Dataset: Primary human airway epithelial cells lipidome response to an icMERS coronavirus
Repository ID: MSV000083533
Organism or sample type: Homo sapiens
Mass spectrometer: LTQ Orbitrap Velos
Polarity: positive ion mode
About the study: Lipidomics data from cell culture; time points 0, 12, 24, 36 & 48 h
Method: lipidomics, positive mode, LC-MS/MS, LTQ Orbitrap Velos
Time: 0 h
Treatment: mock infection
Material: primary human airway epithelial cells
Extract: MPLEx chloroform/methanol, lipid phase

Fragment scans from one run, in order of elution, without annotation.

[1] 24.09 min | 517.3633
"Product m/z","I"
"323.085","13"
"385.307","15"
"445.721","18"
"457.288","14"
"459.388","21"
"461.369","14"
"473.221","17"
"481.411","22"
"499.330","100"
"500.422","20"

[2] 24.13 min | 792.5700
"Product m/z","I"
"605.591","15"
"606.562","23"
"607.607","100"
"608.535","2"
"694.635","2"
"707.384","2"
"749.639","3"
"774.588","6"
"775.578","3"
"792.560","11"

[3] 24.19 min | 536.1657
"Product m/z","I"
"104.107","16"
"149.045","43"
"167.056","19"
"184.074","34"
"223.064","10"
"281.051","50"
"299.062","100"
"344.977","21"
"359.029","15"
"415.037","46"

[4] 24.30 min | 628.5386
"Product m/z","I"
"133.086","2"
"140.144","2"
"460.413","26"
"486.427","1"
"541.483","1"
"583.518","100"
"598.542","2"
"628.540","27"

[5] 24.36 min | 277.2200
"Product m/z","I"
"111.088","11"
"135.069","10"
"146.164","13"
"149.119","13"
"151.022","16"
"163.095","24"
"165.025","14"
"175.059","100"
"203.211","7"
"259.151","43"

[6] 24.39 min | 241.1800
"Product m/z","I"
"149.031","6"
"167.165","8"
"169.128","6"
"181.145","15"
"185.113","100"
"187.129","4"
"195.149","8"
"205.250","14"
"213.214","5"
"223.159","61"

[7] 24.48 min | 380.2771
"Product m/z","I"
"282.286","1"
"296.074","2"
"320.307","6"
"321.262","2"
"344.277","2"
"345.334","1"
"352.357","2"
"362.320","15"
"363.178","5"
"380.278","100"

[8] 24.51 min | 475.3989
"Product m/z","I"
"140.107","4"
"209.151","17"
"291.230","3"
"321.277","26"
"345.126","1"
"347.293","1"
"363.275","49"
"403.355","5"
"460.377","7"
"475.400","100"

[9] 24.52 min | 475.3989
"Product m/z","I"
"321.304","27"
"363.266","100"
"364.273","10"
"403.352","10"
"417.257","4"
"419.247","34"
"457.382","26"
"458.400","6"
"460.394","22"
"461.487","4"

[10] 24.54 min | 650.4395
"Product m/z","I"
"184.051","100"
"307.279","6"
"496.541","2"
"589.024","3"
"592.500","3"
"605.547","2"
"614.471","2"
"615.529","2"
"632.531","10"
"633.508","26"

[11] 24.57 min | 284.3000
"Product m/z","I"
"123.057","7"
"200.131","7"
"224.207","19"
"240.271","66"
"248.189","9"
"249.273","9"
"254.281","27"
"256.308","7"
"266.252","100"
"267.171","21"

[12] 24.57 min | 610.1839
"Product m/z","I"
"149.045","16"
"221.084","24"
"239.095","18"
"281.051","10"
"285.010","27"
"292.202","23"
"299.062","22"
"355.070","100"
"376.260","12"
"415.037","10"

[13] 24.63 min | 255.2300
"Product m/z","I"
"143.106","3"
"157.126","7"
"171.180","7"
"185.153","7"
"195.153","11"
"199.205","5"
"209.171","3"
"219.226","22"
"237.221","100"
"237.957","8"

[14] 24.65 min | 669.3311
"Product m/z","I"
"387.288","2"
"433.154","8"
"571.617","2"
"583.296","13"
"611.510","2"
"613.335","24"
"639.408","100"
"640.342","2"
"651.408","5"
"652.373","2"

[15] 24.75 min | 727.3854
"Product m/z","I"
"628.724","16"
"629.660","13"
"667.534","35"
"668.716","19"
"669.429","100"
"670.296","7"
"683.371","7"
"709.054","6"
"709.654","18"
"710.399","8"

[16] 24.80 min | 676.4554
"Product m/z","I"
"184.036","100"
"184.875","4"
"591.249","2"
"603.543","3"
"604.682","2"
"618.333","2"
"640.391","2"
"641.395","3"
"658.361","8"
"659.441","7"

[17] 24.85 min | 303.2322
"Product m/z","I"
"109.111","2"
"177.095","2"
"201.126","54"
"202.108","62"
"220.116","10"
"246.293","1"
"268.329","1"
"286.318","49"
"287.271","3"
"303.233","100"

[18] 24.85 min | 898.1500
"Product m/z","I"
"121.101","14"
"139.112","19"
"149.096","3"
"167.108","3"
"199.134","3"
"207.999","6"
"340.005","100"
"496.124","3"
"524.114","3"
"542.125","24"

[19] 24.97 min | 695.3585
"Product m/z","I"
"575.752","23"
"594.431","23"
"595.446","17"
"597.524","32"
"601.558","16"
"619.569","16"
"638.190","19"
"676.899","18"
"677.661","100"
"678.572","53"

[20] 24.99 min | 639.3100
"Product m/z","I"
"337.025","4"
"338.028","4"
"393.087","6"
"394.090","11"
"395.093","9"
"526.185","16"
"527.188","36"
"582.248","22"
"583.251","100"
"639.314","13"

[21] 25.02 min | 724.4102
"Product m/z","I"
"600.590","19"
"625.676","71"
"626.598","67"
"637.510","13"
"674.878","13"
"675.584","14"
"681.644","23"
"706.589","100"
"707.479","41"
"715.594","14"

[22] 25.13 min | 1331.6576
"Product m/z","I"
"695.411","46"
"915.839","35"
"1002.689","43"
"1040.899","64"
"1113.887","49"
"1116.279","40"
"1249.748","41"
"1255.887","48"
"1269.961","38"
"1299.445","100"

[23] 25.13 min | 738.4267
"Product m/z","I"
"100.113","100"
"102.092","73"
"102.128","33"
"164.991","34"
"184.072","49"
"313.222","36"
"526.163","35"
"708.578","35"
"720.215","40"
"738.428","38"

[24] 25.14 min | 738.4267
"Product m/z","I"
"637.398","37"
"640.425","15"
"662.249","10"
"664.382","22"
"678.784","19"
"680.572","29"
"682.347","16"
"702.424","14"
"720.378","100"
"721.699","31"

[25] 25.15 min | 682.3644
"Product m/z","I"
"147.117","2"
"184.073","2"
"239.048","2"
"337.024","9"
"393.087","16"
"469.121","5"
"525.182","37"
"567.391","2"
"581.244","100"
"637.306","16"

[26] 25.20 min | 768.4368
"Product m/z","I"
"627.673","88"
"659.408","36"
"660.522","33"
"670.654","46"
"708.752","64"
"709.713","100"
"724.293","28"
"725.687","62"
"750.585","95"
"751.678","85"

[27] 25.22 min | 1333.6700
"Product m/z","I"
"696.791","44"
"697.595","100"
"699.517","40"
"717.524","30"
"1096.482","28"
"1104.990","27"
"1246.855","82"
"1262.176","39"
"1316.011","84"
"1333.686","61"

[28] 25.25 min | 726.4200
"Product m/z","I"
"627.615","100"
"628.625","68"
"637.414","80"
"666.613","91"
"667.584","76"
"677.557","17"
"699.415","24"
"708.605","55"
"709.588","21"
"726.428","63"

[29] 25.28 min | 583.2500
"Product m/z","I"
"470.241","2"
"525.587","27"
"526.272","100"
"527.147","28"

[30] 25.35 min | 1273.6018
"Product m/z","I"
"469.290","2"
"525.331","17"
"526.109","2"
"581.289","56"
"582.744","1"
"637.410","100"
"639.222","3"
"955.224","1"
"974.903","2"
"1234.919","2"

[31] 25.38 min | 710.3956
"Product m/z","I"
"106.893","7"
"184.074","18"
"264.268","10"
"441.341","7"
"469.098","15"
"525.174","36"
"533.565","6"
"581.242","100"
"637.306","34"
"645.640","6"

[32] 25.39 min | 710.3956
"Product m/z","I"
"525.502","4"
"611.671","4"
"612.680","7"
"637.382","100"
"652.537","10"
"660.196","5"
"675.627","5"
"691.844","8"
"692.615","20"
"693.634","7"

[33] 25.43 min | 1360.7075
"Product m/z","I"
"659.384","58"
"684.845","40"
"723.191","72"
"756.463","66"
"829.889","54"
"1077.638","76"
"1187.051","50"
"1220.758","53"
"1237.983","70"
"1275.333","100"

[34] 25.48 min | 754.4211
"Product m/z","I"
"364.300","12"
"390.346","15"
"571.546","16"
"659.434","8"
"695.479","100"
"696.606","11"
"699.353","11"
"736.537","29"
"737.389","14"
"754.422","58"

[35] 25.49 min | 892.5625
"Product m/z","I"
"207.998","20"
"211.178","3"
"256.263","20"
"393.085","5"
"525.175","22"
"581.243","100"
"637.306","23"
"659.282","5"
"660.297","3"
"883.632","3"

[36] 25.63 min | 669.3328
"Product m/z","I"
"181.026","57"
"189.032","10"
"227.047","10"
"245.094","14"
"283.110","19"
"313.121","51"
"369.183","100"
"557.208","37"
"613.271","29"
"669.333","6"

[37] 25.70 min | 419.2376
"Product m/z","I"
"117.019","26"
"167.056","1"
"181.060","2"
"193.095","17"
"219.089","6"
"221.098","47"
"297.141","100"
"323.183","2"
"341.278","1"
"401.356","7"

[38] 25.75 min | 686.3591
"Product m/z","I"
"343.066","5"
"429.175","13"
"430.196","14"
"431.169","38"
"432.159","5"
"546.415","11"
"569.631","5"
"571.558","8"
"668.486","10"
"669.570","100"

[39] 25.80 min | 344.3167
"Product m/z","I"
"116.107","4"
"252.269","5"
"265.253","5"
"268.300","7"
"270.280","8"
"282.280","81"
"300.290","100"
"308.296","12"
"326.306","33"
"344.319","96"

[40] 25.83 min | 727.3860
"Product m/z","I"
"339.304","4"
"390.305","23"
"543.358","4"
"546.537","13"
"652.345","17"
"668.668","10"
"669.453","74"
"670.410","100"
"710.622","8"
"711.352","4"

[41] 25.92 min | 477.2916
"Product m/z","I"
"357.299","22"
"370.456","7"
"373.181","20"
"403.300","11"
"417.392","9"
"419.362","7"
"421.303","20"
"441.510","15"
"459.256","100"
"460.225","51"

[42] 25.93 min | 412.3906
"Product m/z","I"
"141.070","97"
"159.081","100"
"169.075","44"
"178.974","23"
"223.857","25"
"227.048","73"
"239.046","82"
"286.689","21"
"296.331","53"
"394.196","25"

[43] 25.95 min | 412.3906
"Product m/z","I"
"309.299","9"
"335.214","18"
"352.294","18"
"353.422","12"
"367.381","13"
"368.246","9"
"370.352","9"
"377.287","10"
"394.358","100"
"395.386","50"

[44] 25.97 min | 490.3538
"Product m/z","I"
"347.253","20"
"417.332","3"
"430.430","1"
"434.228","4"
"454.334","1"
"455.342","1"
"472.425","23"
"473.338","100"
"474.474","1"

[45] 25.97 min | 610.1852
"Product m/z","I"
"149.045","15"
"221.085","22"
"239.095","17"
"281.052","11"
"285.010","27"
"299.062","25"
"355.070","100"
"400.986","9"
"415.037","10"
"418.996","9"

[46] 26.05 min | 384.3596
"Product m/z","I"
"261.173","6"
"262.178","9"
"264.215","7"
"324.263","10"
"337.240","9"
"338.295","6"
"339.365","6"
"348.282","7"
"366.402","100"
"367.326","41"

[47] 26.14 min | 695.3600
"Product m/z","I"
"571.638","31"
"575.412","28"
"593.460","24"
"596.647","23"
"597.588","94"
"607.326","34"
"608.615","31"
"635.529","34"
"677.510","100"
"678.442","57"

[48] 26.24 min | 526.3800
"Product m/z","I"
"104.107","51"
"105.111","15"
"167.980","26"
"184.074","100"
"185.077","39"
"186.078","27"
"239.047","6"
"465.236","85"
"470.122","15"
"508.368","6"

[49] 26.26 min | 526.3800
"Product m/z","I"
"184.080","10"
"185.013","5"
"327.196","6"
"465.282","65"
"466.243","6"
"470.142","11"
"471.093","4"
"507.774","4"
"508.447","100"
"509.393","15"

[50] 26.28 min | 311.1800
"Product m/z","I"
"105.038","17"
"167.032","12"
"181.080","15"
"193.082","6"
"205.075","22"
"207.051","7"
"219.091","7"
"233.092","100"
"275.240","6"
"293.161","16"

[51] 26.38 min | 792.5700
"Product m/z","I"
"605.670","12"
"606.714","14"
"607.676","100"
"651.636","3"
"705.643","2"
"708.216","2"
"733.654","4"
"749.552","3"
"774.637","4"
"775.570","4"

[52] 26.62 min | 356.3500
"Product m/z","I"
"267.183","4"
"268.098","3"
"296.212","20"
"297.213","4"
"315.237","3"
"321.335","3"
"324.278","25"
"338.287","33"
"339.268","26"
"356.350","100"

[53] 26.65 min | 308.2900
"Product m/z","I"
"152.134","14"
"154.164","13"
"164.150","14"
"166.170","19"
"168.207","15"
"192.218","18"
"194.195","26"
"206.209","18"
"290.305","100"
"291.245","41"

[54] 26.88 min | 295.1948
"Product m/z","I"
"97.137","15"
"123.147","8"
"127.110","11"
"207.240","12"
"217.162","15"
"239.214","8"
"241.292","6"
"249.264","13"
"259.242","9"
"277.306","100"

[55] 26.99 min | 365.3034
"Product m/z","I"
"97.089","14"
"137.152","7"
"207.224","6"
"305.293","11"
"307.269","15"
"309.262","9"
"319.361","9"
"329.276","10"
"347.321","100"
"348.248","13"

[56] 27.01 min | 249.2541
"Product m/z","I"
"118.145","38"
"132.080","100"
"151.170","2"
"161.201","2"
"163.133","2"
"176.170","1"
"203.117","2"
"207.058","3"
"231.246","13"
"249.253","3"

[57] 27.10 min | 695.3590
"Product m/z","I"
"99.029","25"
"104.864","24"
"120.966","33"
"146.983","32"
"184.074","87"
"228.796","26"
"345.209","38"
"575.506","85"
"597.485","100"
"645.123","26"

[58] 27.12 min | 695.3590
"Product m/z","I"
"365.291","20"
"367.314","19"
"571.534","29"
"575.655","20"
"597.565","98"
"635.438","34"
"637.375","31"
"676.588","32"
"677.537","100"
"678.367","21"

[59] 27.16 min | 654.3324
"Product m/z","I"
"348.167","2"
"580.525","3"
"581.460","4"
"594.495","3"
"596.459","7"
"619.544","2"
"635.621","6"
"636.563","18"
"637.386","100"
"638.297","2"

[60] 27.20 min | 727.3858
"Product m/z","I"
"120.966","18"
"146.982","63"
"543.401","100"
"543.494","80"
"544.404","72"
"544.501","30"
"606.554","26"
"628.537","16"
"667.487","39"
"668.496","23"

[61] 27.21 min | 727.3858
"Product m/z","I"
"543.512","9"
"628.553","37"
"629.654","12"
"666.548","7"
"667.560","100"
"668.510","54"
"669.445","15"
"708.733","9"
"709.501","18"
"710.441","8"

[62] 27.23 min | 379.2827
"Product m/z","I"
"239.236","2"
"291.264","3"
"295.288","3"
"319.217","8"
"323.289","6"
"333.327","5"
"343.331","7"
"351.315","3"
"361.294","100"
"362.127","13"

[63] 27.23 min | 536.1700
"Product m/z","I"
"149.045","41"
"167.056","15"
"223.064","10"
"281.052","51"
"299.062","100"
"344.977","12"
"359.029","16"
"395.316","44"
"415.037","55"
"503.109","10"

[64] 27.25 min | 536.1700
"Product m/z","I"
"279.210","4"
"280.228","1"
"281.024","18"
"298.903","1"
"395.375","64"
"478.395","2"
"503.112","33"
"517.570","5"
"519.115","100"
"527.225","1"

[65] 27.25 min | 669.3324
"Product m/z","I"
"181.026","67"
"189.031","14"
"227.047","12"
"245.094","14"
"283.110","19"
"313.121","55"
"369.183","100"
"501.145","6"
"557.208","36"
"613.270","25"

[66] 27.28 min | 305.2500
"Product m/z","I"
"83.115","13"
"135.016","40"
"149.105","28"
"151.033","12"
"165.050","41"
"175.058","35"
"203.107","23"
"217.125","17"
"231.206","15"
"287.209","100"

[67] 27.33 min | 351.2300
"Product m/z","I"
"109.138","11"
"221.158","6"
"277.226","6"
"293.262","54"
"295.254","7"
"305.293","6"
"309.366","10"
"310.238","21"
"315.289","11"
"333.295","100"

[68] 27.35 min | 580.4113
"Product m/z","I"
"301.185","3"
"376.277","2"
"395.310","2"
"478.406","2"
"496.375","100"
"497.418","4"
"524.391","24"
"525.225","24"
"562.429","11"
"563.308","2"

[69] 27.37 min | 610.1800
"Product m/z","I"
"149.045","44"
"221.085","45"
"239.095","36"
"281.052","27"
"285.010","100"
"299.062","50"
"310.283","25"
"355.071","97"
"400.985","24"
"418.996","20"

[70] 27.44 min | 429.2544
"Product m/z","I"
"207.016","8"
"309.289","14"
"318.905","61"
"341.021","100"
"369.237","33"
"370.277","12"
"371.273","13"
"372.293","15"
"373.276","93"
"411.355","53"

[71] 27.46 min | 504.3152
"Product m/z","I"
"251.196","3"
"361.251","16"
"377.295","5"
"378.346","6"
"443.279","25"
"445.393","3"
"461.331","19"
"485.585","6"
"486.421","20"
"487.388","100"

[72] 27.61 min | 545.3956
"Product m/z","I"
"363.346","10"
"441.351","9"
"482.478","10"
"485.309","34"
"487.390","39"
"501.445","14"
"509.378","10"
"510.316","14"
"527.417","100"
"528.408","59"

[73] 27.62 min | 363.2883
"Product m/z","I"
"99.094","16"
"140.065","60"
"170.966","17"
"225.073","36"
"247.205","39"
"251.204","25"
"265.211","42"
"279.158","18"
"307.222","18"
"345.308","100"

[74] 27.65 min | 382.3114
"Product m/z","I"
"272.341","4"
"290.339","22"
"298.362","5"
"300.297","15"
"322.300","7"
"340.386","19"
"346.426","7"
"347.237","6"
"364.314","100"
"365.382","31"

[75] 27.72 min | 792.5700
"Product m/z","I"
"605.694","10"
"606.622","20"
"607.599","100"
"640.338","4"
"716.211","25"
"717.235","7"
"732.430","4"
"733.673","6"
"774.592","7"
"775.465","5"

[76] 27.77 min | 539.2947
"Product m/z","I"
"295.190","22"
"325.188","10"
"417.362","8"
"426.436","8"
"479.316","9"
"481.357","12"
"503.319","60"
"506.183","31"
"521.457","100"
"522.250","83"

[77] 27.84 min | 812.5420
"Product m/z","I"
"184.120","4"
"207.955","72"
"454.298","5"
"605.615","84"
"627.596","44"
"645.626","8"
"714.593","42"
"725.558","100"
"753.724","4"
"794.556","6"

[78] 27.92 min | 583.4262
"Product m/z","I"
"460.467","12"
"523.280","26"
"525.297","39"
"527.304","49"
"539.469","12"
"547.289","24"
"548.595","12"
"564.812","48"
"565.518","100"
"566.455","55"

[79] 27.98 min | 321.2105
"Product m/z","I"
"123.167","11"
"151.192","10"
"179.200","11"
"209.170","8"
"251.220","9"
"261.236","8"
"275.310","11"
"285.168","12"
"293.274","8"
"303.308","100"

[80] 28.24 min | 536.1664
"Product m/z","I"
"149.045","56"
"167.056","21"
"221.085","10"
"223.064","8"
"239.095","7"
"281.052","50"
"299.062","100"
"344.977","30"
"359.029","13"
"415.037","18"

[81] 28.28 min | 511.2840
"Product m/z","I"
"142.873","100"
"413.406","2"
"437.302","2"
"451.374","4"
"453.272","8"
"465.395","2"
"475.471","3"
"479.453","4"
"493.258","25"
"494.406","9"

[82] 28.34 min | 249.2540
"Product m/z","I"
"118.137","30"
"123.070","2"
"132.116","100"
"149.134","2"
"161.205","2"
"189.181","2"
"193.188","3"
"203.229","2"
"207.154","2"
"231.219","12"

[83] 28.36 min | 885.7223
"Product m/z","I"
"283.026","18"
"603.412","12"
"625.776","11"
"700.732","11"
"798.571","33"
"799.592","100"
"827.605","14"
"843.050","12"
"867.569","49"
"868.550","34"

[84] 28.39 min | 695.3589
"Product m/z","I"
"413.248","100"
"506.405","16"
"571.568","24"
"597.460","82"
"637.538","17"
"639.356","16"
"659.467","41"
"676.936","27"
"677.553","54"
"678.459","29"

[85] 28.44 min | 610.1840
"Product m/z","I"
"149.045","16"
"221.085","23"
"239.095","17"
"281.051","10"
"285.010","29"
"299.062","22"
"355.070","100"
"400.985","9"
"415.037","11"
"418.996","8"

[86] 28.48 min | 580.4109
"Product m/z","I"
"395.418","1"
"440.359","1"
"478.414","2"
"496.418","100"
"497.436","9"
"524.388","10"
"525.285","13"
"561.572","2"
"562.487","17"
"563.444","4"

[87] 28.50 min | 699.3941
"Product m/z","I"
"417.285","35"
"584.542","18"
"600.683","63"
"601.635","95"
"639.542","29"
"641.441","54"
"664.570","16"
"680.910","27"
"681.623","100"
"682.412","41"

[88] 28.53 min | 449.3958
"Product m/z","I"
"155.021","6"
"319.176","6"
"361.262","15"
"389.266","14"
"391.281","11"
"393.162","30"
"413.280","16"
"431.333","100"
"432.314","26"
"433.098","8"

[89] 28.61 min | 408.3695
"Product m/z","I"
"221.224","16"
"249.115","8"
"250.201","28"
"266.171","12"
"348.288","14"
"349.173","14"
"350.409","8"
"362.324","20"
"390.367","69"
"391.352","100"

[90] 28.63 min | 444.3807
"Product m/z","I"
"318.226","9"
"323.260","15"
"324.383","13"
"325.354","22"
"384.433","100"
"386.299","9"
"408.465","8"
"409.295","17"
"426.382","76"
"427.454","43"

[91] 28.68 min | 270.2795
"Product m/z","I"
"88.117","4"
"102.133","5"
"158.175","5"
"207.082","3"
"211.267","4"
"227.270","7"
"228.209","100"
"242.233","5"
"252.219","50"
"253.263","25"

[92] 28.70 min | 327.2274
"Product m/z","I"
"205.116","11"
"207.065","9"
"249.210","6"
"250.964","21"
"253.212","8"
"267.140","8"
"271.117","9"
"291.326","14"
"309.245","100"
"310.201","10"

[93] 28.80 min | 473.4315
"Product m/z","I"
"385.124","11"
"386.320","10"
"399.307","10"
"413.451","21"
"414.386","11"
"415.357","22"
"417.163","40"
"429.399","9"
"455.375","100"
"456.317","42"

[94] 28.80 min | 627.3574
"Product m/z","I"
"93.121","12"
"159.170","12"
"282.065","12"
"284.264","17"
"345.202","100"
"366.854","13"
"413.975","14"
"454.516","14"
"457.418","38"
"603.167","13"

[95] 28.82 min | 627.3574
"Product m/z","I"
"343.237","5"
"345.205","100"
"346.135","4"
"551.421","5"
"567.391","11"
"568.507","4"
"569.517","15"
"608.780","10"
"609.650","54"
"610.324","55"

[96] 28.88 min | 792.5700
"Product m/z","I"
"605.641","11"
"606.595","22"
"607.604","100"
"705.556","7"
"707.568","5"
"732.398","5"
"733.635","3"
"749.664","4"
"774.518","18"
"775.633","4"

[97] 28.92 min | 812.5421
"Product m/z","I"
"184.027","8"
"207.909","71"
"454.256","6"
"605.608","87"
"606.242","4"
"627.614","43"
"645.629","7"
"714.619","41"
"725.586","100"
"794.540","5"

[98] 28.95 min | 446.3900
"Product m/z","I"
"310.247","5"
"324.208","7"
"341.241","4"
"342.099","5"
"361.152","4"
"386.374","9"
"411.317","6"
"428.274","36"
"429.217","33"
"430.100","100"

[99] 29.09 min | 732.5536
"Product m/z","I"
"184.023","100"
"184.936","4"
"547.431","3"
"591.720","2"
"647.233","2"
"696.717","2"
"713.994","4"
"714.799","10"
"715.582","8"
"732.554","18"

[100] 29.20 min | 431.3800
"Product m/z","I"
"209.013","21"
"228.178","20"
"244.073","100"
"311.215","56"
"312.309","90"
"318.935","35"
"320.931","72"
"343.009","48"
"371.224","26"
"413.340","76"
